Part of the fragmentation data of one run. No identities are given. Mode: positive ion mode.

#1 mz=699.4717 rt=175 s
219.1743 0.040; 522.1439 0.089; 595.1744 0.187; 639.1616 1.000; 657.1755 0.110; 699.4774 0.202

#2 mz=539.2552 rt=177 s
104.1072 0.026; 107.0488 0.030; 131.0836 0.026; 159.0792 0.249; 175.0125 0.063; 184.0727 0.121; 185.0762 0.036; 231.0768 0.064; 253.1206 0.029; 356.3231 0.017; 483.1746 0.018; 483.1956 0.075; 521.3776 0.073; 539.2571 1.000

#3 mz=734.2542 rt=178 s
616.1771 1.000; 674.2285 0.236; 734.2487 0.106

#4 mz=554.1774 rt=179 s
207.0296 0.064; 223.0648 0.243; 266.9985 0.158; 281.0501 0.240; 297.0815 0.076; 355.0708 0.619; 371.1015 1.000; 419.1822 0.045; 420.1901 0.144; 537.1443 0.091; 537.1700 0.043; 537.4378 0.077; 554.1795 0.265

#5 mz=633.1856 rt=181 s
498.1529 0.098; 557.1669 0.063; 571.1794 0.119; 615.1662 0.057; 616.1763 1.000; 633.1813 0.397

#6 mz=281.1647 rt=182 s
149.0223 0.542; 150.0249 0.783; 151.0266 1.000; 206.0882 0.077; 207.0897 0.148; 281.1660 0.247

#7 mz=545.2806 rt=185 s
183.0396 0.103; 229.0027 0.290; 379.1100 0.100; 435.1711 1.000; 545.2828 0.484

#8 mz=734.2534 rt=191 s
616.1764 1.000; 638.1590 0.124; 674.2275 0.195; 734.2538 0.114

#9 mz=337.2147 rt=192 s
59.0623 1.000; 279.0958 0.128; 337.2127 0.607

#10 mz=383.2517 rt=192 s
301.1405 0.109; 323.2258 1.000; 341.2387 0.045; 383.2522 0.573

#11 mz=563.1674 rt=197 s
117.0098 0.085; 197.0863 0.007; 218.9936 0.007; 281.0255 0.008; 285.1608 0.041; 285.1801 0.008; 335.1982 0.012; 371.1647 0.013; 443.1722 0.021; 503.2025 0.067; 533.1677 0.138; 546.3013 0.031; 563.1746 1.000

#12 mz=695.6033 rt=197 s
350.3019 0.076; 351.3081 1.000; 580.5409 0.190; 695.6034 0.473

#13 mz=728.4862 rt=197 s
309.2122 0.066; 310.2156 0.045; 383.2543 0.047; 443.2673 0.118; 444.2701 0.095; 545.4177 0.072; 608.5024 0.048; 668.5213 1.000; 669.4078 0.148; 728.4823 0.869

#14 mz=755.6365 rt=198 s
59.0629 0.068; 219.1731 0.914; 329.2436 0.297; 411.2452 0.877; 616.1884 0.062; 695.4876 0.049; 695.5333 0.055; 711.5264 0.043; 755.6284 1.000

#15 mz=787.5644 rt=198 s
184.0729 0.107; 309.2094 0.133; 383.2373 0.049; 401.2645 0.048; 443.2646 1.000; 443.3433 0.069; 635.4919 0.049; 667.5267 0.238; 727.3915 0.056; 727.4645 0.112; 727.5309 0.385

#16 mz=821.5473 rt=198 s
294.1139 0.054; 456.2239 0.048; 477.1907 0.047; 477.3623 0.051; 506.1934 0.121; 562.2430 0.049; 562.2659 0.091; 586.3438 0.058; 618.3172 0.271; 674.3816 0.154; 730.4557 0.070; 804.4904 0.054; 804.5315 0.229; 821.5391 1.000

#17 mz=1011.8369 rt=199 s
667.5160 1.000; 727.5115 0.162; 727.5501 0.057; 951.5902 0.065; 951.6340 0.213; 951.7065 0.109; 951.7949 0.098

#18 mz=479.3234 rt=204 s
59.0624 0.108; 88.1120 1.000; 89.1154 0.244; 461.3771 0.053; 479.3258 0.327

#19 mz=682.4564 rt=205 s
59.0620 0.061; 119.0864 0.018; 133.0645 0.015; 411.1812 0.019; 531.2754 0.037; 581.3014 0.018; 600.4081 0.052; 614.1766 0.013; 622.1744 0.025; 622.1941 0.042; 637.3395 0.192; 665.3339 0.036; 665.3691 0.025; 682.4483 1.000

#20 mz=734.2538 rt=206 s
616.1784 1.000; 638.1636 0.052; 674.2307 0.207; 734.2449 0.164

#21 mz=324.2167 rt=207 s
98.9787 0.022; 109.1009 0.062; 112.0776 0.029; 113.0679 0.024; 123.1164 0.044; 146.0615 0.071; 149.0224 0.294; 205.0712 0.020; 205.0826 0.116; 279.1600 0.326; 282.9724 0.038; 307.1979 0.020; 307.2214 0.030; 324.2209 1.000

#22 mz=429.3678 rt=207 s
59.0614 0.944; 394.3785 0.043; 429.3711 1.000

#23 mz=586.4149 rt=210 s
119.0835 0.117; 135.0789 0.069; 289.2478 0.073; 569.2924 0.041; 569.3845 1.000; 586.4114 0.391

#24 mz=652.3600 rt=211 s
88.1118 0.144; 133.0864 0.008; 261.1091 0.011; 261.1236 0.015; 413.2800 0.014; 543.1571 0.016; 568.2169 0.022; 589.9874 0.011; 592.1653 0.022; 616.1937 0.051; 635.3750 0.052; 652.3536 1.000

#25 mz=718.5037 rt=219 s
616.1807 1.000; 617.1825 0.068; 718.5057 0.160

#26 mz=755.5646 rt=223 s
126.0207 0.040; 337.2495 0.059; 355.2645 0.052; 462.2668 0.243; 480.2781 1.000; 498.2887 0.513; 738.5327 0.406; 755.5615 0.613

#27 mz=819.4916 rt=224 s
219.1735 0.053; 306.1090 0.052; 429.2412 0.171; 524.2773 0.068; 742.4421 1.000; 819.4954 0.502

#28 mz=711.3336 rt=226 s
59.0627 0.054; 266.9761 0.032; 321.2395 0.014; 413.2665 0.066; 414.2672 0.030; 571.1685 0.009; 583.0974 0.038; 609.1334 0.027; 615.1646 0.023; 651.1387 0.058; 651.3444 0.022; 651.3827 0.026; 667.2001 0.012; 711.3352 1.000

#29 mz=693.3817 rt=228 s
59.0628 0.091; 301.1447 0.317; 302.1444 0.228; 303.1387 0.046; 303.1539 0.120; 413.2687 0.536; 414.2730 1.000; 415.2737 0.865; 633.1871 0.185

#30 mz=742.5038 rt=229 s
184.0732 0.109; 521.1425 0.016; 594.1755 0.033; 636.8815 0.007; 638.1568 0.135; 656.1667 0.013; 656.1937 0.007; 740.1060 0.015; 740.1446 0.006; 742.5013 1.000

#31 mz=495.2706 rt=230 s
413.2642 1.000; 477.3961 0.110; 495.2684 0.173

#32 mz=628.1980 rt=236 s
207.0330 0.044; 223.0637 0.200; 266.9989 0.148; 281.0519 0.154; 297.0819 0.070; 341.0194 0.150; 355.0708 0.767; 371.1028 1.000; 429.0914 0.139; 445.1221 0.269; 593.1615 0.086; 611.1694 0.064; 628.1956 0.828

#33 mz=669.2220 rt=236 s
59.0619 0.128; 279.0910 0.028; 413.2737 0.030; 429.2519 0.012; 557.1567 0.011; 607.1456 0.012; 616.1815 0.118; 638.2576 0.013; 639.1653 0.012; 652.1450 0.017; 652.1748 0.018; 652.3258 0.021; 652.3748 0.016; 669.2246 1.000

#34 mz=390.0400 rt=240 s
129.0542 0.292; 130.0560 0.166; 131.0597 0.122; 147.0636 0.082; 149.0216 0.174; 242.1782 0.082; 261.1891 0.107; 348.9978 0.099; 349.0632 0.086; 355.2465 0.142; 355.2823 0.388; 372.3184 0.219; 373.2650 0.079; 373.3205 1.000

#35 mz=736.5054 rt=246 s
184.0727 0.054; 391.2809 0.023; 413.2692 0.066; 616.1685 0.052; 616.1844 0.045; 617.1732 0.160; 617.2080 0.035; 618.1848 0.544; 634.1690 0.047; 676.1830 0.025; 676.2055 0.030; 676.2444 0.091; 736.5129 1.000

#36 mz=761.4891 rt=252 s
179.1060 0.019; 219.1734 0.443; 614.1813 0.025; 688.3953 0.026; 744.4572 0.105; 761.4844 1.000

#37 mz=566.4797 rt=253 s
88.1117 0.237; 369.3506 0.798; 566.4756 1.000

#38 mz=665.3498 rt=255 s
119.0845 0.116; 133.0621 0.109; 235.1450 0.043; 237.1640 0.185; 251.1402 0.021; 279.1189 0.061; 307.1112 0.035; 411.1761 0.130; 429.1892 0.028; 441.1946 0.035; 531.2811 0.059; 545.2654 0.070; 603.4520 0.045; 665.3512 1.000

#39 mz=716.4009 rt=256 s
119.0843 0.130; 431.2282 0.130; 563.2894 0.099; 565.3060 0.321; 579.2748 0.035; 612.1493 0.039; 614.1824 0.870; 654.1137 0.038; 654.1355 0.046; 656.1306 0.106; 672.1377 0.037; 699.3789 0.763; 699.5406 0.042; 716.4030 1.000

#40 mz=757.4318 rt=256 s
59.0630 0.024; 184.0723 0.053; 185.0780 0.006; 219.1687 0.010; 367.2460 0.059; 413.2708 0.033; 414.2799 0.010; 616.1875 0.009; 661.1586 0.034; 679.1621 0.017; 697.1919 0.030; 739.5272 0.010; 750.4388 0.006; 757.4323 1.000

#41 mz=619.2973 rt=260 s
117.0105 0.018; 361.1524 0.009; 463.1820 0.006; 507.1670 0.007; 533.2189 0.016; 560.1682 0.022; 563.2400 0.027; 589.2839 0.106; 619.2910 1.000

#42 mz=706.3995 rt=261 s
88.1119 0.187; 301.1393 0.022; 302.1404 0.017; 369.3573 0.018; 413.2648 0.031; 427.2896 0.022; 428.2813 0.029; 619.1909 0.013; 646.1791 0.056; 646.2939 0.014; 660.1436 0.034; 678.1424 0.016; 688.5333 0.024; 706.4009 1.000

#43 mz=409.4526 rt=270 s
149.0222 0.172; 150.0258 0.084; 167.0328 0.026; 168.0345 0.013; 213.2297 0.007; 241.2619 0.008; 279.1577 0.010; 280.1613 0.016; 392.2881 0.163; 409.4521 1.000

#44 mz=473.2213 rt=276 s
147.0201 0.108; 165.0297 0.047; 229.0019 0.045; 305.0339 0.054; 361.0975 0.118; 417.1600 1.000; 473.2228 0.521

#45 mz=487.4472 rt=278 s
59.0620 0.358; 97.0763 0.138; 151.0767 0.024; 165.0879 0.018; 301.1517 0.025; 367.2762 0.018; 427.2343 0.034; 427.2480 0.064; 427.3566 0.094; 445.3679 0.270; 469.3697 0.419; 487.4478 1.000

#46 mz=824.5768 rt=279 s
184.0721 0.145; 806.5712 0.711; 824.5846 1.000

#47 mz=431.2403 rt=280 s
109.1040 0.121; 110.1054 0.132; 119.0480 0.189; 153.0656 0.119; 159.0196 0.472; 161.0962 1.000; 184.0741 0.262; 215.0829 0.820; 348.9739 0.108; 395.3761 0.192; 413.3265 0.314; 413.3534 0.196; 413.3871 0.510; 414.3669 0.157

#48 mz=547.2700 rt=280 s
59.0608 0.089; 74.0982 0.009; 89.0647 0.015; 157.0825 0.006; 184.0722 0.021; 460.9787 0.011; 487.2418 0.091; 488.2762 0.023; 503.0097 0.023; 529.3583 0.036; 530.3655 0.036; 530.3886 0.047; 547.2698 1.000

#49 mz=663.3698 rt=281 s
59.0630 0.044; 184.0732 0.087; 185.0745 0.029; 495.2611 0.037; 509.1860 0.067; 585.3687 0.030; 605.3160 0.135; 607.3776 0.079; 621.3213 0.177; 622.2878 0.030; 622.3160 0.030; 622.3389 0.103; 646.5148 0.023; 663.3669 1.000

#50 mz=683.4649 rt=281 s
510.1889 0.095; 511.1923 0.173; 566.2587 0.049; 567.2587 0.167; 622.3168 0.171; 623.3167 1.000; 683.4627 0.829

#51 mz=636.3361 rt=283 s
219.1734 0.753; 335.1858 0.199; 418.2758 0.148; 509.1865 0.367; 565.2327 0.258; 565.2566 0.129; 601.4532 0.222; 601.4808 0.646; 619.1622 0.225; 619.2936 0.810; 619.4577 0.270; 619.4870 1.000; 621.2866 0.132; 621.3146 0.876

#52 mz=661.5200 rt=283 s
184.0733 0.420; 661.5297 1.000

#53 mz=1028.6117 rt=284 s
509.1829 0.047; 565.2491 0.080; 621.3132 1.000; 638.3397 0.378; 1028.6245 0.140

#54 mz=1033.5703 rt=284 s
413.2667 0.439; 643.2931 0.756; 1033.5739 1.000

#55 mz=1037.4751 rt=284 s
417.1571 0.216; 509.1827 0.140; 565.2402 0.106; 565.2590 0.051; 621.3115 1.000; 622.3071 0.043; 643.2991 0.048; 1037.4613 0.712

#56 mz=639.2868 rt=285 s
271.2057 0.069; 272.2093 0.083; 279.1146 0.085; 280.1178 0.071; 335.1777 0.112; 336.1811 0.128; 453.1237 0.096; 454.1272 0.116; 509.1859 0.208; 510.1893 0.268; 565.2495 0.161; 566.2513 0.395; 621.3120 0.164; 622.3141 1.000

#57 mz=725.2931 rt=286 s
623.3166 0.048; 624.3256 0.094; 643.2939 1.000; 684.2365 0.060; 725.2952 0.548

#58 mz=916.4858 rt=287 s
565.2501 0.087; 621.3135 1.000; 638.3395 0.463; 916.4872 0.113

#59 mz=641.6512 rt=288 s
511.1939 0.103; 512.1953 0.149; 567.2562 0.051; 568.2584 0.159; 623.3159 0.041; 624.3216 1.000

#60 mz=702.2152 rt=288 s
223.0627 0.108; 266.9977 0.064; 281.0508 0.119; 297.0820 0.073; 341.0193 0.184; 355.0703 0.438; 371.1019 0.465; 429.0892 0.323; 445.1205 0.365; 519.1404 0.032; 643.2941 0.165; 644.2968 0.040; 667.1794 0.115; 702.2166 1.000

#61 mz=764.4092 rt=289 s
143.1536 0.102; 306.2793 0.080; 509.1841 0.112; 565.2485 0.128; 579.5323 0.103; 621.3102 1.000; 663.3234 0.140; 704.3096 0.097

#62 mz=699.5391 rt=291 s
184.0725 0.256; 522.1368 0.012; 595.1759 0.028; 601.5161 0.016; 621.3125 0.018; 639.1631 0.173; 657.1670 0.020; 699.5431 1.000

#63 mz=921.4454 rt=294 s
301.1410 0.252; 643.2938 1.000; 921.4478 0.858

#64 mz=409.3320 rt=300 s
71.0855 0.047; 149.0222 1.000; 150.0260 0.518; 167.0335 0.158; 168.0365 0.080; 262.1519 0.043; 279.1587 0.052; 280.1640 0.132; 391.3118 0.041; 392.2892 1.000; 409.3314 0.353

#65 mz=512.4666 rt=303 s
125.0602 0.035; 373.3488 0.033; 375.3223 0.061; 375.3447 0.029; 381.3373 0.037; 389.3504 0.031; 391.3614 0.088; 407.3558 0.149; 417.3332 0.061; 421.3676 0.063; 435.3480 0.233; 449.3675 0.070; 495.3759 0.119; 512.4683 1.000

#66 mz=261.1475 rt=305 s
59.0631 0.138; 98.9744 1.000; 99.9808 0.224; 109.0982 0.047; 140.9530 0.053; 140.9957 0.106; 158.9953 0.339; 160.0003 0.284; 201.0327 0.064; 226.1483 0.303; 261.1498 0.326

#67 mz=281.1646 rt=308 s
149.0220 0.619; 150.0260 0.825; 151.0271 1.000; 205.0844 0.048; 206.0882 0.082; 207.0905 0.166; 281.1680 0.251

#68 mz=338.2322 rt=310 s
59.0620 1.000; 60.0572 0.041; 60.0662 0.182; 60.0818 0.169; 135.1168 0.042; 279.1573 0.056; 280.0919 0.048; 303.2991 0.092; 321.3138 0.043; 338.2307 0.566

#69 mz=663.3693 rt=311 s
59.0608 0.066; 184.0715 0.011; 277.0648 0.012; 551.3416 0.013; 607.4075 0.014; 617.1905 0.021; 646.3813 0.014; 663.3673 1.000

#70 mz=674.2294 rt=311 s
557.1670 0.045; 614.1851 0.741; 616.1745 1.000; 674.2299 0.281

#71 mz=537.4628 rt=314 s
59.0614 0.575; 281.0567 0.317; 327.9634 0.176; 369.3389 0.213; 441.3330 0.116; 455.3087 1.000; 461.3801 0.149; 461.3987 0.099; 477.2332 0.151; 504.1037 0.093; 520.1163 0.158; 520.1566 0.095; 520.2419 0.221; 520.3755 0.158

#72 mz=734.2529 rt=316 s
616.1786 1.000; 674.2288 0.239; 734.2482 0.152

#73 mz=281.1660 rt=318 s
149.0222 0.575; 150.0256 0.810; 151.0276 1.000; 206.0892 0.084; 207.0897 0.179; 281.1650 0.232

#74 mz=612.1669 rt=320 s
207.0275 0.059; 223.0627 0.285; 266.9927 0.070; 281.0516 1.000; 297.0828 0.641; 299.0666 0.100; 355.0714 0.924; 371.0983 0.053; 373.0847 0.101; 456.9876 0.046; 487.0842 0.064; 595.1354 0.296; 612.1637 0.982

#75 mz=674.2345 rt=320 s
614.1840 0.350; 616.1766 1.000; 674.2327 0.258

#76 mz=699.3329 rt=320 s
522.1394 0.093; 594.1718 0.042; 595.1703 0.170; 638.1729 0.040; 639.1635 1.000; 657.1794 0.085

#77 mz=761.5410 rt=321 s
179.1065 0.048; 184.0700 0.179; 185.0762 0.047; 186.0775 0.052; 219.1728 1.000; 550.5005 0.065; 616.1727 0.047; 632.3359 0.428; 688.3932 0.357; 702.5578 0.106; 703.5635 0.964; 723.5097 0.043; 723.5435 0.051; 744.4565 0.325

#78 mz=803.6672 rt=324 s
184.0724 0.575; 185.0746 0.058; 350.1700 0.044; 413.2672 1.000; 786.5132 0.190; 803.6589 0.884

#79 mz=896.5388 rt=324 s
572.5250 0.060; 601.3481 0.376; 617.1760 0.043; 618.1771 0.048; 633.3365 0.053; 676.3851 0.017; 764.4252 0.023; 821.4862 0.021; 822.4986 0.130; 822.5389 0.035; 836.4962 0.034; 866.5352 0.061; 896.5408 1.000

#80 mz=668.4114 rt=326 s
159.0788 0.067; 215.1413 0.054; 253.1203 0.056; 539.2491 0.084; 595.3199 0.309; 651.3771 1.000; 668.4094 0.251

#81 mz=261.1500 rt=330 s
59.0607 0.070; 98.9748 1.000; 99.9748 0.182; 159.0027 0.229; 160.0446 0.057; 226.1873 0.307; 244.1171 0.284; 246.1357 0.214

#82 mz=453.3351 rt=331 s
187.0352 0.256; 352.3555 0.029; 417.3449 0.057; 435.3799 0.096; 435.4079 0.023; 453.3330 1.000

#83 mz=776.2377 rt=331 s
223.0632 0.050; 281.0508 0.125; 297.0816 0.056; 341.0158 0.116; 355.0701 0.313; 371.1009 0.370; 429.0871 0.189; 445.1198 0.228; 503.1053 0.148; 519.1412 0.047; 593.4547 0.088; 717.4530 0.099; 741.1971 0.177; 776.2344 1.000

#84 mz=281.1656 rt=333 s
149.0219 0.582; 150.0254 0.781; 151.0273 1.000; 205.0845 0.041; 206.0879 0.098; 207.0898 0.173; 281.1654 0.297

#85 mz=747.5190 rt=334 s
184.0711 0.217; 301.1399 0.964; 469.3626 0.560; 575.5038 0.072; 689.5634 1.000; 747.5186 0.616

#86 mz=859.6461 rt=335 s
413.2654 1.000; 469.3642 0.203; 777.5342 0.070

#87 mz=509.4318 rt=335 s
59.0608 0.236; 85.1012 0.011; 118.1206 0.027; 119.0265 0.173; 149.0204 0.026; 165.0794 0.016; 187.0284 0.042; 301.1451 0.053; 303.2477 0.043; 409.3305 0.012; 431.3496 0.013; 451.3738 0.202; 451.4036 0.033; 509.4325 1.000

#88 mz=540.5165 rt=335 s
59.0622 1.000; 88.1189 0.142; 261.1038 0.163; 262.1128 0.163; 327.1946 0.685; 464.4509 0.217; 491.4579 0.503; 499.3576 0.226; 499.3757 0.789; 523.4207 0.635

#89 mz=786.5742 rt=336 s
184.0717 0.043; 263.2367 0.015; 311.2576 0.018; 313.2743 0.106; 337.2757 0.101; 339.2870 0.028; 575.5055 0.215; 593.5127 0.037; 601.5087 0.022; 603.5114 0.014; 645.4850 0.066; 728.5674 0.039; 769.5577 0.035; 786.5767 1.000

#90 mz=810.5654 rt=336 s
184.0734 0.032; 310.3096 0.031; 311.3145 0.020; 313.2737 0.028; 339.2932 0.021; 625.5219 0.221; 627.4908 0.029; 693.4524 0.019; 751.4882 0.025; 752.5276 0.112; 775.5527 0.016; 793.5500 0.054; 804.5674 0.018; 810.5706 1.000

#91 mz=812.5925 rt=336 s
184.0722 0.122; 754.5427 1.000; 812.5898 0.743

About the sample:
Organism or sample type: Mus musculus
Study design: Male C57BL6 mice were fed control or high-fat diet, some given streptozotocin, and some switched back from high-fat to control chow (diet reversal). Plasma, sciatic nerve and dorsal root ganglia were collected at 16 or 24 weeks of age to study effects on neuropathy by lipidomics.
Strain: C57BL/6
Material: plasma
Time: 24 weeks of age
Treatment: high-fat diet
Title: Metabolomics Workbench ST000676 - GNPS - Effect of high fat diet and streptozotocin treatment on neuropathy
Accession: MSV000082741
